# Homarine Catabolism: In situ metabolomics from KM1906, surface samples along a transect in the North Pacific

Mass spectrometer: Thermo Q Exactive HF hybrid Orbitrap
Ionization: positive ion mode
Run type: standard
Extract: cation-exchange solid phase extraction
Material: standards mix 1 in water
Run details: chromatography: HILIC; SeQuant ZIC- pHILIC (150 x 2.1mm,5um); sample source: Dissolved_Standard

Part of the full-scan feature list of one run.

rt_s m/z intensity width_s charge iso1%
685 360.082 3.9e4 16 - -
685 111.068 3.4e4 26 - -
685 112.076 2.9e4 9 - -
686 144.066 1.1e5 24 - -
686 393.030 9.0e4 20 - -
686 195.079 8.9e4 10 - -
686 195.088 4.2e4 14 - -
686 541.020 4.2e4 16 - -
686 173.056 4.0e4 22 - -
686 239.201 2.8e4 9 - -
686 154.069 2.7e4 10 - -
686 160.023 2.7e4 7 - -
687 251.124 9.2e4 15 - -
687 383.065 5.8e4 19 - -
687 203.139 3.6e4 8 - -
687 137.133 2.7e4 9 - -
687 144.139 2.5e4 13 - -
687 159.065 3.4e4 23 - -
687 142.123 3.4e4 30 - -
687 125.108 2.8e4 5 - -
688 316.285 3.4e4 6 - -
688 113.060 3.3e4 16 - -
688 297.243 3.3e4 24 - -
688 131.118 2.5e4 6 - -
689 399.064 1.0e5 22 - -
689 192.075 9.8e4 16 - -
689 331.077 7.1e4 18 - -
689 290.081 6.6e4 18 - -
689 312.069 5.9e4 23 - -
689 290.269 4.8e4 42 - -
689 198.149 2.8e4 11 - -
690 314.100 1.2e5 16 - -
690 172.097 1.1e5 23 - -
690 248.124 4.8e4 17 - -
690 105.034 4.7e4 12 - -
690 156.964 4.5e4 20 - -
690 213.160 2.8e4 9 - -
690 228.098 2.7e4 8 - -
690 337.124 2.5e4 4 - -
691 155.071 4.4e4 31 - -
691 336.082 4.4e4 13 - -
691 103.087 3.1e4 7 - -
691 294.207 2.4e4 11 - -
692 192.025 5.8e4 13 - -
692 158.081 5.4e4 86 - -
693 96.056 6.2e4 14 - -
693 352.055 5.9e4 17 - -
693 177.033 4.6e4 25 - -
693 183.138 4.3e4 39 - -
693 263.160 3.6e4 13 - -
693 249.961 3.0e4 10 - -
694 79.042 5.4e4 15 - -
694 120.056 4.7e4 10 - -
694 198.185 4.6e4 35 - -
694 182.980 4.2e4 16 - -
694 196.013 4.1e4 20 - -
694 85.052 4.0e4 11 - -
694 91.042 4.0e4 33 - -
694 227.184 3.9e4 17 - -
694 179.990 3.4e4 14 - -
694 494.037 3.1e4 6 - -
694 371.004 2.9e4 8 - -
695 179.049 5.9e4 11 - -
695 176.051 3.6e4 18 - -
695 269.035 3.2e4 15 - -
695 99.045 2.9e4 9 - -
695 160.097 2.9e4 6 - -
695 104.347 2.6e4 6 - -
696 183.102 5.1e4 42 - -
696 241.216 4.3e4 35 - -
696 121.102 4.0e4 15 - -
696 259.082 3.7e4 6 - -
696 181.159 2.9e4 6 - -
697 105.068 1.1e5 16 - -
697 388.182 6.7e4 14 - -
697 85.029 1.1e5 17 - -
697 289.092 6.8e4 13 - -
697 150.065 6.4e4 14 - -
697 172.116 3.9e4 21 - -
697 516.169 3.8e4 11 - -
697 311.295 3.5e4 6 - -
697 128.107 3.3e4 19 - -
698 306.076 1.1e5 16 - -
698 180.087 7.8e4 18 - -
698 369.005 7.2e4 17 - -
698 387.088 6.8e4 19 - -
698 82.066 6.6e4 18 - -
698 457.115 5.8e4 14 - -
698 227.255 4.8e4 27 - -
698 418.156 4.7e4 13 - -
698 348.131 4.2e4 14 - -
698 91.051 3.7e4 13 - -
698 475.128 3.6e4 10 - -
698 284.295 3.6e4 4 - -
698 145.097 3.4e4 13 - -
698 195.088 3.3e4 17 - -
699 202.071 7.9e4 12 - -
699 315.159 4.2e4 10 - -
699 198.098 4.1e4 15 - -
699 127.087 4.1e4 23 - -
